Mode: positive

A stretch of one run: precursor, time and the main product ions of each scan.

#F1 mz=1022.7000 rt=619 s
685.4697 / 52, 469.3415 / 70, 451.3299 / 65, 441.2823 / 79, 356.2525 / 96, 342.2104 / 65, 338.2412 / 91, 328.1963 / 63,
283.2111 / 29, 229.1273 / 44, 227.1826 / 100, 201.1306 / 59, 199.1879 / 86, 86.1002 / 68

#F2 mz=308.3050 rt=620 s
209.8843 / 11, 142.1286 / 7, 128.1098 / 13, 114.0898 / 8, 105.0749 / 6, 102.0972 / 6, 100.0800 / 13, 95.0895 / 13,
91.0552 / 6, 87.0690 / 8, 83.0910 / 11, 81.0726 / 27, 72.0484 / 100, 69.0710 / 17

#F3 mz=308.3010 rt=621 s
270.2957 / 7, 209.8779 / 14, 128.1091 / 14, 114.0968 / 11, 109.1035 / 7, 107.0898 / 14, 100.0803 / 25, 95.0895 / 17,
93.0747 / 19, 83.0900 / 12, 73.0551 / 6, 72.0486 / 100, 69.0723 / 11, 67.0548 / 7

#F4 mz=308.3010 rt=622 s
213.2177 / 6, 209.8803 / 18, 125.0655 / 8, 119.0909 / 7, 114.0967 / 17, 105.0756 / 9, 100.0792 / 17, 95.0964 / 6,
91.0605 / 8, 81.0745 / 12, 79.0583 / 12, 73.0516 / 11, 72.0489 / 100, 69.0744 / 11

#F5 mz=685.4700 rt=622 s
509.3297 / 6, 342.2102 / 10, 328.1996 / 13, 295.2359 / 8, 229.1242 / 11, 228.1867 / 8, 227.1824 / 73, 202.1371 / 6,
201.1312 / 24, 199.1863 / 100, 185.1714 / 14, 86.1013 / 51, 72.0839 / 6, 70.0310 / 8

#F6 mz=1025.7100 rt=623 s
470.3444 / 48, 452.3297 / 35, 442.2856 / 49, 357.2579 / 62, 356.2518 / 62, 340.2500 / 33, 339.2460 / 62, 338.2437 / 76,
328.1965 / 46, 228.1863 / 32, 227.1828 / 100, 201.1297 / 60, 199.1872 / 80, 86.1005 / 72

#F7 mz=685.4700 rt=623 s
328.1857 / 9, 267.2533 / 11, 255.1709 / 9, 245.1879 / 11, 229.1259 / 14, 228.1854 / 9, 227.1824 / 53, 213.1684 / 7,
201.1287 / 42, 199.1860 / 100, 187.1142 / 7, 185.1666 / 8, 183.1211 / 9, 86.1007 / 48

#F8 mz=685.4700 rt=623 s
441.2812 / 7, 342.2124 / 10, 328.1971 / 16, 296.2028 / 12, 267.2511 / 8, 229.1258 / 24, 227.1823 / 42, 213.1677 / 17,
202.1333 / 6, 201.1304 / 36, 200.1939 / 9, 199.1874 / 100, 185.1705 / 12, 86.1002 / 50

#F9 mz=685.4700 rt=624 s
441.2872 / 12, 342.2116 / 9, 328.1976 / 26, 296.2065 / 10, 267.2497 / 9, 229.1293 / 15, 227.1844 / 47, 215.1123 / 8,
213.1621 / 15, 201.1269 / 36, 200.1903 / 13, 199.1870 / 100, 185.1686 / 15, 86.1015 / 42

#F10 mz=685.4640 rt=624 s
441.2775 / 12, 328.1993 / 35, 296.2005 / 11, 295.2460 / 12, 267.2508 / 12, 245.1959 / 12, 229.1239 / 28, 227.1850 / 78,
215.1096 / 19, 201.1293 / 100, 199.1877 / 96, 185.1667 / 17, 154.1591 / 13, 86.1006 / 71

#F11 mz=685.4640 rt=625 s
395.2754 / 8, 328.1970 / 18, 297.1966 / 6, 245.1943 / 9, 229.1259 / 23, 227.1811 / 58, 213.1713 / 7, 202.1289 / 7,
201.1287 / 40, 200.1869 / 13, 199.1856 / 100, 185.1698 / 12, 183.1164 / 8, 86.0991 / 59

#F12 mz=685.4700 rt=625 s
441.2795 / 19, 395.3058 / 10, 328.1949 / 27, 253.2354 / 13, 245.1915 / 14, 229.1283 / 15, 227.1801 / 47, 201.1324 / 40,
200.1941 / 18, 199.1869 / 100, 185.1703 / 11, 184.0648 / 12, 183.1242 / 12, 86.0997 / 58

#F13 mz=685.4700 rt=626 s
343.2182 / 11, 342.2154 / 23, 328.1963 / 14, 296.2012 / 10, 295.2469 / 10, 229.1237 / 18, 227.1824 / 61, 213.1658 / 8,
201.1275 / 35, 200.1911 / 19, 199.1855 / 100, 185.1741 / 10, 183.1200 / 14, 86.0995 / 60

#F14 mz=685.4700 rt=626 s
414.2748 / 12, 328.1949 / 42, 267.2527 / 11, 229.1265 / 13, 228.1916 / 10, 227.1813 / 74, 201.1293 / 54, 200.1924 / 15,
199.1873 / 100, 187.1121 / 17, 185.1721 / 29, 183.1217 / 15, 154.1655 / 11, 86.1007 / 71

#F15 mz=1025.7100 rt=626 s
470.3448 / 56, 442.2827 / 58, 441.2806 / 47, 357.2572 / 71, 356.2538 / 75, 339.2457 / 65, 338.2418 / 94, 329.1989 / 50,
328.1928 / 65, 228.1855 / 53, 227.1812 / 100, 201.1310 / 86, 199.1861 / 81, 86.1006 / 100

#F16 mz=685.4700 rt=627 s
396.2642 / 23, 342.2123 / 18, 328.1958 / 58, 296.1979 / 34, 253.2341 / 23, 245.1908 / 27, 227.1852 / 60, 215.1111 / 24,
201.1340 / 72, 200.1947 / 28, 199.1894 / 100, 185.1698 / 27, 86.1000 / 53, 72.0868 / 23

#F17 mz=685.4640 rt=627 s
526.3757 / 15, 342.2056 / 12, 317.1570 / 10, 314.2075 / 14, 246.9919 / 13, 245.1925 / 10, 229.1204 / 35, 227.1835 / 100,
201.1293 / 40, 199.1822 / 86, 187.1206 / 12, 154.1645 / 11, 106.0672 / 17, 86.1009 / 62

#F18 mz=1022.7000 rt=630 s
685.4638 / 41, 582.4280 / 40, 469.3392 / 87, 451.3264 / 58, 441.2810 / 73, 356.2515 / 78, 342.2118 / 52, 338.2414 / 100,
328.1956 / 57, 229.1270 / 40, 227.1814 / 96, 201.1295 / 36, 199.1856 / 68, 86.1001 / 55

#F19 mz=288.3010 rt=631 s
271.2914 / 46, 270.2921 / 27, 245.1222 / 7, 185.0639 / 7, 157.1083 / 21, 151.0283 / 10, 150.0657 / 21, 149.0792 / 11,
148.0925 / 9, 106.0921 / 52, 103.9293 / 8, 102.0979 / 38, 88.0805 / 100, 70.0639 / 7

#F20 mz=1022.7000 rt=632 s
685.4591 / 29, 582.4291 / 31, 469.3391 / 75, 451.3313 / 42, 441.2848 / 65, 395.2715 / 27, 356.2549 / 82, 342.2117 / 45,
338.2415 / 100, 328.1947 / 44, 227.1827 / 77, 201.1289 / 36, 199.1850 / 61, 86.1001 / 48

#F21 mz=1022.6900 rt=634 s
685.4756 / 37, 582.4264 / 46, 469.3418 / 70, 451.3272 / 35, 441.2870 / 38, 356.2549 / 91, 342.2132 / 48, 338.2405 / 100,
328.2010 / 74, 229.1250 / 39, 227.1823 / 91, 201.1306 / 49, 199.1854 / 50, 86.1012 / 69

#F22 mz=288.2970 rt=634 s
246.1923 / 8, 203.0857 / 8, 203.0123 / 8, 158.9702 / 8, 156.9828 / 7, 145.0722 / 9, 139.9589 / 8, 121.1101 / 7,
106.0920 / 44, 95.0894 / 12, 92.0645 / 12, 88.0778 / 100, 72.0976 / 6, 70.0681 / 33

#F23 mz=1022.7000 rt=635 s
685.4598 / 32, 582.4255 / 30, 469.3369 / 33, 451.3314 / 26, 441.2843 / 68, 356.2534 / 71, 342.2130 / 72, 338.2421 / 70,
328.1931 / 38, 245.1930 / 23, 227.1828 / 100, 201.1297 / 32, 199.1857 / 40, 86.1010 / 53

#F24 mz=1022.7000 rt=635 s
685.4634 / 44, 582.4289 / 61, 469.3411 / 69, 451.3268 / 59, 441.2863 / 68, 360.2236 / 34, 356.2503 / 86, 342.2119 / 48,
338.2410 / 100, 328.1951 / 37, 310.2438 / 31, 227.1824 / 83, 199.1856 / 50, 86.0993 / 77

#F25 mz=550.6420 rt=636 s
550.6426 / 100, 299.3553 / 3, 298.3552 / 15, 95.0892 / 1

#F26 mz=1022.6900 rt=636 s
582.4352 / 27, 469.3408 / 55, 455.2863 / 30, 451.3301 / 43, 441.2858 / 58, 356.2533 / 74, 342.2155 / 45, 338.2443 / 80,
328.1975 / 30, 229.1230 / 31, 227.1830 / 100, 201.1317 / 48, 199.1868 / 59, 86.1000 / 48

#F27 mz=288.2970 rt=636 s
270.2874 / 13, 231.1428 / 8, 204.0919 / 14, 193.1124 / 11, 164.0697 / 16, 151.1338 / 8, 138.9540 / 29, 122.9501 / 9,
106.0892 / 100, 102.0965 / 34, 95.0626 / 8, 89.0796 / 18, 88.0786 / 84, 70.0676 / 36

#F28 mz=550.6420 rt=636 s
550.6433 / 100, 299.3606 / 2, 299.3405 / 1, 298.3551 / 16, 296.3396 / 1, 81.0730 / 1

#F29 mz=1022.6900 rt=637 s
685.4590 / 33, 469.3410 / 46, 451.3273 / 61, 441.2802 / 48, 356.2505 / 92, 343.2214 / 37, 342.2101 / 64, 338.2416 / 65,
328.1974 / 74, 229.1242 / 41, 227.1824 / 64, 201.1285 / 46, 199.1878 / 100, 86.0995 / 55

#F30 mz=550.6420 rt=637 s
550.6436 / 100, 510.0442 / 1, 299.3564 / 2, 298.3544 / 13, 296.3405 / 1, 207.0310 / 1

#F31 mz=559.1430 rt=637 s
559.1469 / 100, 461.3052 / 3, 419.2481 / 3, 404.1587 / 4, 398.2005 / 3, 367.9232 / 7, 304.0257 / 3, 297.1695 / 4,
236.2507 / 3, 165.1078 / 3, 164.1114 / 4, 159.0962 / 3, 119.0939 / 3, 105.0709 / 3

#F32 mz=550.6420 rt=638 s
550.6423 / 100, 299.3615 / 3, 298.3547 / 19, 296.3364 / 1, 281.0596 / 1, 267.0055 / 2, 223.0694 / 1, 207.0400 / 1

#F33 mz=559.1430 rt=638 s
559.1466 / 100, 499.1793 / 1, 424.9788 / 1, 374.1274 / 1, 340.1750 / 1, 309.2089 / 1, 285.0579 / 1, 268.0048 / 1,
210.0307 / 1, 209.0916 / 1, 198.1185 / 1, 188.0808 / 1, 165.1800 / 1, 132.0645 / 1

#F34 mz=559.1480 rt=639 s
559.1450 / 100, 209.0378 / 1, 73.0348 / 1

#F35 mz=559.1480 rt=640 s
559.4280 / 2, 559.1441 / 100

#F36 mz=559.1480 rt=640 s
559.1476 / 100, 432.2157 / 1, 283.0530 / 1, 269.0045 / 1

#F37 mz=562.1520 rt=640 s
562.1446 / 100, 560.4271 / 2, 524.1441 / 3, 508.8959 / 3, 440.3329 / 4, 336.2581 / 2, 326.9700 / 3, 246.1352 / 2,
145.0926 / 3, 133.1034 / 2, 120.0924 / 2, 111.1165 / 2, 97.1033 / 2, 89.0630 / 2

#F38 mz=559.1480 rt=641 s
559.1446 / 100, 544.1190 / 1, 296.9699 / 1, 265.0904 / 1

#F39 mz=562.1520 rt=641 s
562.1521 / 100, 524.3137 / 4, 471.3109 / 5, 277.8164 / 4, 270.2987 / 7, 268.9905 / 6, 259.1619 / 6, 183.0854 / 5,
176.1164 / 4, 158.1115 / 5, 134.0905 / 6, 97.0664 / 4, 96.0285 / 4, 72.0867 / 7

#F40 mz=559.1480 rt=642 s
559.1478 / 100, 544.7899 / 1, 519.2802 / 1, 328.4090 / 1, 296.1338 / 1, 270.0082 / 1, 227.0468 / 1

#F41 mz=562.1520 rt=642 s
562.1586 / 100, 544.4912 / 9, 543.3758 / 32, 501.1323 / 9, 351.1489 / 10, 285.1626 / 11, 279.1830 / 10, 277.8168 / 30,
251.1126 / 9, 223.1449 / 9, 222.9322 / 9, 210.1911 / 10, 163.1500 / 9, 107.0836 / 9

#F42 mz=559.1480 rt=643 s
559.1483 / 100, 531.6523 / 1, 516.4146 / 2, 479.2851 / 3, 470.4090 / 2, 394.3121 / 2, 336.2098 / 2, 334.1530 / 2,
333.1961 / 3, 269.1580 / 4, 259.1759 / 2, 237.2540 / 2, 215.1792 / 1, 164.1121 / 3

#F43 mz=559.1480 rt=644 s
559.1473 / 100, 555.8687 / 3, 540.5977 / 2, 509.2321 / 2, 476.3900 / 2, 403.1983 / 2, 318.1490 / 2, 291.0629 / 2,
282.0556 / 2, 264.2038 / 2, 213.0694 / 2, 198.1395 / 2, 121.0706 / 2, 93.0719 / 2

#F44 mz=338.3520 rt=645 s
255.1474 / 27, 141.1298 / 29, 121.1078 / 33, 114.0942 / 22, 111.0854 / 27, 95.0924 / 29, 93.0740 / 100, 86.1023 / 36,
86.0654 / 23, 83.0896 / 77, 81.0715 / 23, 79.0590 / 24, 77.0447 / 25, 69.0732 / 29

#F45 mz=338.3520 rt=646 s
265.2509 / 22, 135.1235 / 23, 109.1055 / 31, 107.0890 / 46, 97.1053 / 38, 97.0681 / 63, 95.0887 / 100, 93.0759 / 40,
91.0609 / 36, 83.0906 / 53, 83.0547 / 24, 81.0738 / 86, 79.0577 / 43, 69.0743 / 43

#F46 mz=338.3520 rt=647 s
121.1070 / 58, 111.0835 / 29, 107.0900 / 100, 97.1064 / 63, 97.0701 / 43, 95.0863 / 59, 93.0742 / 41, 91.0593 / 50,
83.0898 / 70, 81.0744 / 51, 79.0572 / 63, 72.0864 / 28, 69.0729 / 33, 67.0599 / 26

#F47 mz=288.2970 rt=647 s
248.0450 / 6, 205.0216 / 6, 156.9604 / 16, 149.0963 / 6, 145.0140 / 16, 134.9869 / 6, 117.0734 / 6, 107.0953 / 7,
106.0870 / 100, 103.1000 / 6, 102.0809 / 9, 89.0813 / 7, 88.0796 / 33, 70.0681 / 11

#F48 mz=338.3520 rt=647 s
121.1046 / 39, 111.0862 / 34, 109.1049 / 46, 107.0902 / 57, 100.0797 / 54, 97.1044 / 60, 97.0686 / 66, 95.0903 / 100,
93.0744 / 88, 91.0574 / 62, 83.0894 / 99, 81.0737 / 59, 79.0579 / 86, 69.0726 / 67

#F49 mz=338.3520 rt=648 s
135.1188 / 24, 121.1038 / 44, 109.1055 / 38, 107.0899 / 48, 97.1055 / 59, 97.0687 / 93, 95.0907 / 100, 93.0754 / 66,
91.0585 / 46, 86.0623 / 30, 83.0889 / 60, 81.0736 / 53, 79.0589 / 51, 69.0730 / 53

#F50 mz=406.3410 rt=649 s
361.3397 / 17, 360.3346 / 100, 276.2208 / 7, 263.1501 / 5, 250.9664 / 5, 250.9512 / 5, 250.1883 / 5, 186.9712 / 5,
158.1006 / 8, 121.0293 / 7, 111.0837 / 7, 108.8984 / 5, 91.0563 / 18, 81.0293 / 6

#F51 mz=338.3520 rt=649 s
135.1223 / 29, 121.1067 / 32, 111.0840 / 43, 109.1063 / 33, 107.0891 / 44, 97.1052 / 63, 97.0697 / 90, 95.0890 / 85,
93.0740 / 54, 91.0614 / 36, 83.0889 / 100, 81.0743 / 35, 79.0567 / 31, 69.0740 / 33

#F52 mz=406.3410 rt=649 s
406.3428 / 21, 389.3456 / 6, 366.1374 / 6, 362.3449 / 7, 361.3311 / 12, 360.3317 / 100, 326.0238 / 7, 284.2441 / 11,
267.9902 / 7, 264.0006 / 11, 240.0434 / 8, 236.1007 / 10, 152.0681 / 8, 106.9658 / 7

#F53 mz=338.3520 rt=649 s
153.1309 / 30, 149.1415 / 29, 135.1216 / 47, 107.0918 / 97, 97.1051 / 91, 97.0698 / 67, 95.0894 / 73, 93.0750 / 100,
91.0585 / 35, 85.1039 / 30, 83.0901 / 89, 81.0742 / 73, 79.0592 / 73, 69.0736 / 67

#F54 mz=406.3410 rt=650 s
406.3394 / 23, 362.3309 / 23, 361.3377 / 24, 360.3347 / 100, 291.9929 / 8, 251.1931 / 8, 250.1925 / 7, 191.0797 / 15,
190.1772 / 7, 166.0281 / 24, 138.0366 / 8, 121.0736 / 12, 95.0863 / 11, 94.0709 / 9

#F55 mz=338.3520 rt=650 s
135.1225 / 33, 121.1072 / 49, 111.0862 / 47, 109.1053 / 40, 107.0932 / 36, 100.0800 / 29, 97.1048 / 57, 95.0897 / 76,
93.0753 / 79, 91.0580 / 29, 83.0901 / 100, 81.0741 / 40, 79.0578 / 48, 69.0732 / 52

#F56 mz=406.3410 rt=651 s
361.3296 / 11, 360.3334 / 100, 329.2447 / 11, 291.9818 / 8, 207.7948 / 6, 192.2413 / 12, 166.0274 / 7, 165.0218 / 30,
157.1129 / 11, 149.9967 / 6, 111.0519 / 14, 106.0954 / 7, 79.0581 / 7, 69.0770 / 6

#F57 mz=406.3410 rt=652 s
406.3392 / 12, 375.2271 / 4, 361.3322 / 13, 360.3343 / 100, 360.3160 / 17, 335.2321 / 5, 293.1556 / 4, 290.1616 / 5,
251.0432 / 4, 249.1718 / 4, 238.0038 / 5, 165.0247 / 22, 137.0306 / 4, 130.0793 / 5

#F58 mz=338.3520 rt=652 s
135.1210 / 32, 121.1068 / 41, 109.1071 / 40, 107.0895 / 70, 97.1054 / 59, 97.0683 / 45, 95.0901 / 71, 93.0730 / 78,
91.0582 / 39, 83.0898 / 100, 81.0741 / 63, 79.0585 / 55, 77.0418 / 24, 69.0729 / 51

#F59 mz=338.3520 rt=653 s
135.1222 / 28, 121.1056 / 43, 109.1043 / 34, 107.0892 / 58, 100.0792 / 29, 97.1049 / 100, 97.0696 / 44, 95.0893 / 64,
93.0736 / 75, 91.0575 / 31, 83.0901 / 65, 81.0739 / 63, 79.0579 / 43, 69.0728 / 77

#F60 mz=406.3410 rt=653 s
361.3346 / 20, 360.3278 / 100, 338.3484 / 7, 327.1368 / 13, 308.0139 / 6, 288.9840 / 7, 227.1104 / 7, 213.0620 / 8,
197.1228 / 6, 184.0034 / 5, 181.0744 / 6, 177.0405 / 15, 173.1364 / 10, 148.1127 / 7

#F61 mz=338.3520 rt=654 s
125.1004 / 31, 121.1054 / 66, 111.0869 / 31, 109.1062 / 63, 107.0887 / 60, 97.1046 / 100, 97.0687 / 35, 95.0894 / 97,
93.0731 / 84, 83.0892 / 90, 81.0728 / 75, 79.0584 / 51, 77.0434 / 30, 69.0742 / 65

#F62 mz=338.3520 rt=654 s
135.1221 / 37, 121.1061 / 29, 111.0851 / 31, 109.1073 / 34, 107.0906 / 71, 97.1049 / 78, 97.0700 / 36, 95.0896 / 86,
93.0740 / 86, 91.0591 / 32, 83.0902 / 100, 81.0737 / 79, 79.0588 / 40, 69.0740 / 59

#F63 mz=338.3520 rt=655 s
135.1217 / 42, 121.1060 / 34, 111.0844 / 30, 109.1060 / 46, 107.0902 / 59, 100.0785 / 29, 97.1051 / 73, 97.0699 / 54,
95.0903 / 100, 93.0742 / 94, 83.0893 / 97, 81.0728 / 72, 79.0588 / 55, 69.0731 / 68

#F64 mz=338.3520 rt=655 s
135.1207 / 33, 121.1048 / 37, 109.1054 / 37, 107.0897 / 56, 100.0803 / 26, 97.1045 / 64, 97.0683 / 52, 95.0906 / 100,
93.0751 / 93, 91.0578 / 23, 83.0897 / 95, 81.0738 / 55, 79.0579 / 48, 69.0747 / 47

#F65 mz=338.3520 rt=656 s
135.1218 / 46, 121.1071 / 27, 111.0866 / 30, 109.1042 / 27, 107.0892 / 52, 97.1056 / 90, 97.0691 / 71, 95.0887 / 96,
93.0742 / 100, 84.0897 / 27, 83.0895 / 99, 81.0731 / 59, 79.0587 / 61, 69.0743 / 76

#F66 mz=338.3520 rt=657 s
135.1233 / 30, 121.1045 / 25, 109.1061 / 24, 107.0909 / 46, 100.0799 / 23, 97.1048 / 52, 97.0692 / 34, 95.0898 / 83,
93.0736 / 67, 91.0587 / 38, 83.0896 / 100, 81.0736 / 53, 79.0588 / 38, 69.0737 / 67

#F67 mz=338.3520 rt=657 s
135.1185 / 44, 121.1038 / 39, 111.0852 / 35, 109.1051 / 36, 107.0900 / 77, 100.0817 / 36, 97.1049 / 71, 97.0694 / 56,
95.0899 / 100, 93.0737 / 76, 83.0905 / 98, 81.0740 / 61, 79.0582 / 31, 69.0741 / 53

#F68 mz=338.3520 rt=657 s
135.1212 / 27, 121.1049 / 49, 109.1060 / 29, 107.0913 / 66, 100.0809 / 40, 97.1057 / 69, 97.0678 / 40, 95.0891 / 70,
93.0743 / 65, 83.0894 / 100, 81.0737 / 59, 79.0581 / 27, 69.0751 / 54, 67.0574 / 26

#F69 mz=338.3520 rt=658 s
111.0836 / 37, 109.1068 / 39, 107.0906 / 82, 100.0801 / 26, 97.1055 / 51, 97.0707 / 30, 95.0907 / 83, 93.0742 / 91,
91.0591 / 28, 83.0892 / 100, 81.0744 / 62, 79.0572 / 46, 77.0423 / 24, 69.0745 / 61

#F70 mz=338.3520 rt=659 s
135.1213 / 36, 121.1052 / 48, 111.0834 / 36, 107.0884 / 77, 100.0826 / 43, 97.1049 / 58, 97.0673 / 36, 95.0890 / 66,
93.0739 / 100, 91.0557 / 41, 83.0899 / 86, 81.0745 / 64, 79.0576 / 57, 69.0745 / 52

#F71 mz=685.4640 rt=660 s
342.2155 / 10, 328.1928 / 23, 295.2488 / 9, 267.2505 / 8, 245.1960 / 10, 229.1284 / 12, 228.1832 / 15, 227.1812 / 73,
201.1311 / 67, 200.1881 / 13, 199.1859 / 100, 185.1682 / 8, 154.1643 / 20, 86.1005 / 80

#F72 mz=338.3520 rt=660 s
135.1224 / 34, 121.1062 / 69, 109.1043 / 27, 107.0901 / 55, 100.0788 / 26, 97.1048 / 61, 97.0711 / 52, 95.0885 / 99,
93.0749 / 93, 83.0893 / 100, 81.0752 / 72, 79.0588 / 50, 77.0425 / 29, 69.0735 / 59

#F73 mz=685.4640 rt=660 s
441.2706 / 9, 342.2120 / 16, 328.1953 / 21, 267.2524 / 14, 229.1239 / 13, 227.1852 / 66, 213.1676 / 9, 201.1291 / 64,
200.1886 / 16, 199.1863 / 100, 185.1738 / 13, 184.0943 / 9, 154.1619 / 7, 86.1002 / 64

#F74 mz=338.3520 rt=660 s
135.1209 / 26, 111.1186 / 24, 111.0853 / 23, 109.1053 / 31, 107.0903 / 41, 100.0794 / 29, 97.1042 / 61, 97.0697 / 41,
95.0903 / 61, 93.0742 / 94, 83.0894 / 100, 81.0731 / 66, 79.0595 / 36, 69.0740 / 45

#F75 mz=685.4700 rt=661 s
441.2802 / 11, 342.2122 / 12, 328.1922 / 11, 245.1884 / 8, 229.1250 / 9, 227.1823 / 48, 213.1679 / 9, 201.1291 / 40,
200.1905 / 10, 199.1859 / 100, 185.1722 / 19, 183.1182 / 12, 169.1053 / 8, 86.1003 / 57

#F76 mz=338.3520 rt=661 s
121.1050 / 42, 107.0902 / 44, 100.0780 / 25, 97.1054 / 82, 97.0680 / 47, 95.0900 / 81, 93.0740 / 100, 91.0577 / 32,
83.0893 / 90, 81.0733 / 56, 79.0582 / 47, 77.0422 / 28, 69.0742 / 58, 67.0590 / 25

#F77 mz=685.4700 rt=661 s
342.2076 / 9, 328.1913 / 21, 296.2152 / 11, 245.1960 / 11, 229.1276 / 18, 228.1871 / 13, 227.1829 / 74, 215.1127 / 10,
213.1665 / 11, 201.1299 / 47, 200.1890 / 13, 199.1875 / 100, 185.1718 / 18, 86.1006 / 69

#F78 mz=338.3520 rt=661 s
135.1231 / 31, 114.0962 / 20, 109.1049 / 25, 107.0923 / 29, 97.1052 / 69, 97.0699 / 29, 95.0895 / 100, 93.0739 / 78,
91.0585 / 22, 83.0901 / 95, 81.0751 / 47, 79.0578 / 40, 77.0421 / 27, 69.0745 / 32

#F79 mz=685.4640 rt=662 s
526.3669 / 13, 342.2129 / 12, 328.1999 / 12, 267.2568 / 14, 253.2328 / 12, 229.1262 / 23, 227.1838 / 62, 215.1080 / 13,
213.1686 / 12, 201.1285 / 74, 200.1902 / 14, 199.1875 / 100, 185.1711 / 19, 86.1008 / 72

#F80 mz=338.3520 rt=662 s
135.1213 / 30, 121.1062 / 26, 111.0834 / 19, 107.0898 / 45, 100.0792 / 35, 97.1064 / 62, 97.0680 / 42, 95.0892 / 71,
93.0736 / 100, 86.0654 / 22, 83.0897 / 93, 81.0735 / 72, 79.0563 / 50, 69.0728 / 87

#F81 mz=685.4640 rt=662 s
395.2810 / 10, 342.2112 / 14, 328.1965 / 25, 296.2039 / 12, 267.2513 / 25, 227.1835 / 71, 215.1106 / 10, 213.1702 / 11,
201.1284 / 69, 200.1872 / 21, 199.1860 / 100, 185.1707 / 15, 183.1195 / 12, 86.0997 / 78

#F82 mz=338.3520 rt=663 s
135.1212 / 37, 121.1060 / 44, 107.0887 / 71, 100.0801 / 54, 97.1063 / 80, 97.0709 / 59, 95.0901 / 65, 93.0743 / 86,
91.0579 / 38, 83.0897 / 100, 83.0555 / 33, 81.0717 / 53, 77.0439 / 36, 69.0747 / 54

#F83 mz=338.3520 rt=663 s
121.1066 / 41, 107.0888 / 82, 97.1051 / 100, 97.0702 / 68, 95.0887 / 74, 93.0740 / 80, 91.0581 / 36, 86.0638 / 32,
83.0891 / 62, 83.0511 / 29, 81.0740 / 48, 79.0569 / 66, 71.0904 / 30, 69.0737 / 47

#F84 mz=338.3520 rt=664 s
265.0294 / 46, 248.9970 / 52, 135.1250 / 35, 121.1063 / 39, 109.1048 / 39, 107.0900 / 63, 97.1050 / 56, 97.0685 / 36,
95.0905 / 97, 93.0750 / 68, 83.0889 / 100, 81.0738 / 59, 79.0570 / 38, 77.0399 / 44

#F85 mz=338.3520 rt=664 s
281.0580 / 72, 265.0277 / 81, 248.9978 / 72, 121.1043 / 53, 109.1071 / 35, 107.0893 / 45, 97.1032 / 100, 97.0706 / 41,
95.0891 / 99, 93.0736 / 54, 83.0875 / 72, 81.0734 / 69, 77.0391 / 36, 69.0743 / 61

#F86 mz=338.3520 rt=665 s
281.0527 / 34, 265.0268 / 47, 250.9741 / 28, 248.9966 / 100, 107.0905 / 48, 97.1052 / 36, 97.0696 / 31, 95.0898 / 41,
93.0760 / 56, 86.0652 / 28, 83.0894 / 47, 81.0742 / 40, 79.0579 / 42, 69.0731 / 41

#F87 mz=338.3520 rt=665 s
281.0654 / 72, 265.0289 / 100, 248.9991 / 72, 135.1220 / 46, 121.1054 / 48, 109.1037 / 59, 107.0910 / 48, 97.1051 / 76,
97.0705 / 50, 95.0893 / 87, 93.0737 / 70, 91.0607 / 43, 83.0904 / 65, 81.0742 / 40

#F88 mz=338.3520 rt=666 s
281.0616 / 72, 265.0273 / 79, 248.9970 / 91, 135.1208 / 48, 125.1000 / 48, 107.0895 / 77, 97.1059 / 68, 95.0892 / 100,
93.0733 / 72, 91.0575 / 44, 83.0900 / 65, 79.0571 / 71, 77.0420 / 62, 69.0722 / 50

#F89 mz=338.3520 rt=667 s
281.0605 / 52, 265.0301 / 49, 248.9989 / 46, 135.1186 / 39, 111.1232 / 38, 107.0932 / 48, 97.1059 / 61, 95.0899 / 39,
93.0741 / 100, 83.0899 / 64, 81.0720 / 45, 77.0433 / 32, 69.0747 / 59, 67.0594 / 27

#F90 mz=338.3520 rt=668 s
281.0616 / 28, 248.9971 / 31, 149.1372 / 26, 109.1071 / 25, 107.0907 / 29, 97.1065 / 65, 97.0703 / 35, 95.0895 / 58,
93.0736 / 46, 83.0888 / 100, 81.0727 / 33, 79.0608 / 28, 77.0430 / 25, 69.0749 / 69

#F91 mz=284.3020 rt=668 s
284.3018 / 52, 270.2821 / 15, 266.2678 / 41, 224.0390 / 18, 138.9557 / 14, 127.1198 / 26, 106.0917 / 32, 102.0956 / 44,
95.0878 / 26, 93.0738 / 19, 88.0795 / 100, 74.0674 / 15, 71.0896 / 16, 70.0671 / 28
